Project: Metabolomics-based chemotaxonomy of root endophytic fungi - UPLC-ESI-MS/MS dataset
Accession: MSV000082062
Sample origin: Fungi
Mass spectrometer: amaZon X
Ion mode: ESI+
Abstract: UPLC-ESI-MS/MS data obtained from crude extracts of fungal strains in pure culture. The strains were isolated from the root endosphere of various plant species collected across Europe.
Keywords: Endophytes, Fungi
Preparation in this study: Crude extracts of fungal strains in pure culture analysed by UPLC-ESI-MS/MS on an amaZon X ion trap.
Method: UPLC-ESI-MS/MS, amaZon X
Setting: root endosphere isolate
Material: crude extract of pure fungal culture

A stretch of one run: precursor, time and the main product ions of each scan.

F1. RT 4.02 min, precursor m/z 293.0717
major (over 25%): m/z 247.002, 273.078, 275.052
moderate (5 to 25%): m/z 165.041, 231.003, 249.073, 249.964, 264.107, 274.091, 276.044

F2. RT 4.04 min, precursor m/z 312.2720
major (over 25%): m/z 145.030, 177.013, 188.026
moderate (5 to 25%): m/z 117.043, 145.983, 178.043, 269.937, 280.968, 295.048
minor (up to 5%): m/z 189.001

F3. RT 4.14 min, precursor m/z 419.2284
major (over 25%): m/z 401.134
moderate (5 to 25%): m/z 165.055, 274.073, 275.075, 292.070, 300.094, 402.139
minor (up to 5%): m/z 362.998, 391.093, 400.162

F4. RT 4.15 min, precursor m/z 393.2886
major (over 25%): m/z 216.053, 300.085, 361.089, 362.049, 375.114
moderate (5 to 25%): m/z 301.140, 343.136, 363.117, 374.175, 376.106

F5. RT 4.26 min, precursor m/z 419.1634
major (over 25%): m/z 274.072, 300.105, 401.146
moderate (5 to 25%): m/z 165.067, 273.050, 275.055, 292.078, 301.083, 345.078, 402.128

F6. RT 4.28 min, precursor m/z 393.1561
major (over 25%): m/z 274.099, 300.083, 343.078, 349.980, 368.842, 373.048, 374.110, 375.081, 376.072
moderate (5 to 25%): m/z 149.005

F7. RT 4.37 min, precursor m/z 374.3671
major (over 25%): m/z 242.027, 274.030, 342.073
moderate (5 to 25%): m/z 243.033, 256.067, 257.060, 275.034, 343.017, 343.185, 356.997

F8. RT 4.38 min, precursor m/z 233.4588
major (over 25%): m/z 191.025, 215.005
moderate (5 to 25%): m/z 161.106, 187.063, 197.058, 204.956, 209.897, 216.084, 221.119
minor (up to 5%): m/z 147.987

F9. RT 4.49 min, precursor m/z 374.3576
major (over 25%): m/z 242.026, 274.059, 275.093, 342.089, 355.052
moderate (5 to 25%): m/z 243.025, 256.067, 343.125, 356.057, 357.057

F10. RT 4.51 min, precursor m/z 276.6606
major (over 25%): m/z 191.050, 243.001, 245.039, 249.059, 259.033
moderate (5 to 25%): m/z 217.064, 227.012, 231.061, 243.973, 257.038

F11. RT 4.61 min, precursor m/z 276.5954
major (over 25%): m/z 191.023, 243.044, 245.023, 249.054, 259.067
moderate (5 to 25%): m/z 217.025, 227.058, 233.931, 243.975, 257.010

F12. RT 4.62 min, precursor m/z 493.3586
major (over 25%): m/z 259.014, 358.114, 475.165, 476.179
moderate (5 to 25%): m/z 231.061, 344.085, 359.096, 376.117, 404.016, 474.050
